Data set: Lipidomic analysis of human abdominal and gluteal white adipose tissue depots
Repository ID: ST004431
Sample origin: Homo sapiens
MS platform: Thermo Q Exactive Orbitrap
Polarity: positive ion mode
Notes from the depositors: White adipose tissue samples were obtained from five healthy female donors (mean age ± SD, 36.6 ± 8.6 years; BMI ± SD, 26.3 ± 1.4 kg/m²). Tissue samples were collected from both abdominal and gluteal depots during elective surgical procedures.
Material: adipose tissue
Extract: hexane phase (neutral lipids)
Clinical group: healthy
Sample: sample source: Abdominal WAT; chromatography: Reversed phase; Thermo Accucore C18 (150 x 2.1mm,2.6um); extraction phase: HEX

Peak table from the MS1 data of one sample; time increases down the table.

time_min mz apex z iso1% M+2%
22.08 793.7101 3.0e5 - - -
22.12 911.8255 1.5e6 - - -
22.12 867.7436 1.4e6 1 74 -
22.12 959.8030 7.3e5 - - -
22.12 617.5513 5.7e5 - - -
22.12 589.5201 5.1e5 - - -
22.17 924.7355 6.3e5 - - -
22.17 596.4380 5.4e5 - - -
22.17 795.7269 4.8e5 - - -
22.17 843.7799 4.6e5 - - -
22.17 817.7665 4.3e5 - - -
22.17 305.3039 3.8e5 - - -
22.17 419.2480 3.8e5 - - -
22.21 509.4937 9.4e5 - - -
22.21 535.5095 8.2e5 1 46 -
22.21 968.8643 8.0e5 1 70 -
22.21 768.7106 4.6e5 - - -
22.21 464.3592 4.1e5 - - -
22.21 613.5594 3.7e5 - - -
22.21 496.4219 3.6e5 - - -
22.21 517.4300 3.6e5 - - -
22.21 329.0055 3.4e5 - - -
22.21 419.3163 2.6e5 - - -
22.25 872.8084 1.2e6 1 48 -
22.25 791.7509 1.0e6 1 71 -
22.25 638.5729 6.3e5 1 36 -
22.25 537.4887 5.5e5 - - -
22.25 371.3161 4.8e5 - - -
22.25 279.1595 4.4e5 - - -
22.25 251.0471 3.4e5 - - -
22.25 766.6946 3.3e5 - - -
22.25 273.1676 2.8e5 - - -
22.25 354.2855 2.8e5 - - -
22.25 380.3376 2.7e5 - - -
22.25 383.2046 2.6e5 - - -
22.25 259.1544 2.5e5 - - -
22.25 327.2535 2.4e5 - - -
22.30 563.5043 1.1e6 1 49 -
22.30 841.7298 8.9e5 1 75 -
22.30 840.7555 5.0e5 - - -
22.30 794.7620 4.3e5 - - -
22.30 279.2322 4.3e5 - - -
22.30 544.4592 2.9e5 - - -
22.30 286.2383 2.8e5 - - -
22.30 403.2334 2.3e5 - - -
22.34 937.7424 1.3e6 1 73 -
22.34 865.8760 9.5e5 - - -
22.34 327.0087 5.2e5 - - -
22.34 420.3328 3.2e5 - - -
22.38 820.7775 1.5e6 1 50 -
22.38 932.9529 1.3e6 - - -
22.38 970.8826 1.2e6 - - -
22.38 395.3642 9.9e5 - - -
22.38 297.2429 3.2e5 - - -
22.38 540.4479 2.3e5 - - -
22.38 600.4691 2.3e5 - - -
22.38 423.1996 2.2e5 - - -
22.43 971.8861 1.3e6 - - -
22.43 797.7449 8.6e5 - - -
22.43 794.7246 8.0e5 - - -
22.43 874.8229 5.8e5 1 73 -
22.43 512.4170 4.0e5 - - -
22.43 684.4897 3.3e5 - - -
22.43 355.2847 3.0e5 - - -
22.43 284.2953 2.4e5 - - -
22.47 898.8215 7.7e5 - - -
22.56 976.8871 9.7e5 1 76 -
22.56 311.2221 3.6e5 - - -
22.60 861.7762 5.2e5 - - -
22.60 394.3533 4.7e5 - - -
22.60 618.3487 4.0e5 - - -
22.65 424.3637 3.5e5 - - -
22.69 570.4579 5.4e5 - - -
22.69 610.5420 4.2e5 - - -
22.73 865.7702 4.6e5 - - -
22.73 368.4255 3.4e5 - - -
22.78 474.3070 5.1e5 - - -
22.82 950.8737 6.3e5 - - -
22.87 581.5425 7.9e5 - - -
22.87 600.4690 3.5e5 - - -
22.87 396.3676 3.5e5 - - -
22.91 878.9845 1.5e6 - - -
22.91 879.1144 7.6e5 - - -
22.91 526.4324 5.4e5 - - -
22.91 590.5600 2.9e5 - - -
22.95 947.8704 7.0e5 - - -
22.95 684.4910 4.3e5 - - -
22.95 420.3326 3.0e5 - - -
23.00 796.7755 1.0e6 1 65 -
23.00 978.7772 7.4e5 - - -
23.00 941.7280 5.7e5 1 90 -
23.00 1019.7446 5.0e5 - - -
23.00 968.7448 4.0e5 - - -
23.00 685.2042 2.3e5 - - -
23.04 575.5039 6.4e5 - - -
23.04 865.7659 4.1e5 - - -
23.04 869.7877 3.1e5 - - -
23.09 845.8005 8.2e5 1 58 33
23.09 640.4636 4.1e5 - - -
23.09 811.7599 2.2e5 - - -
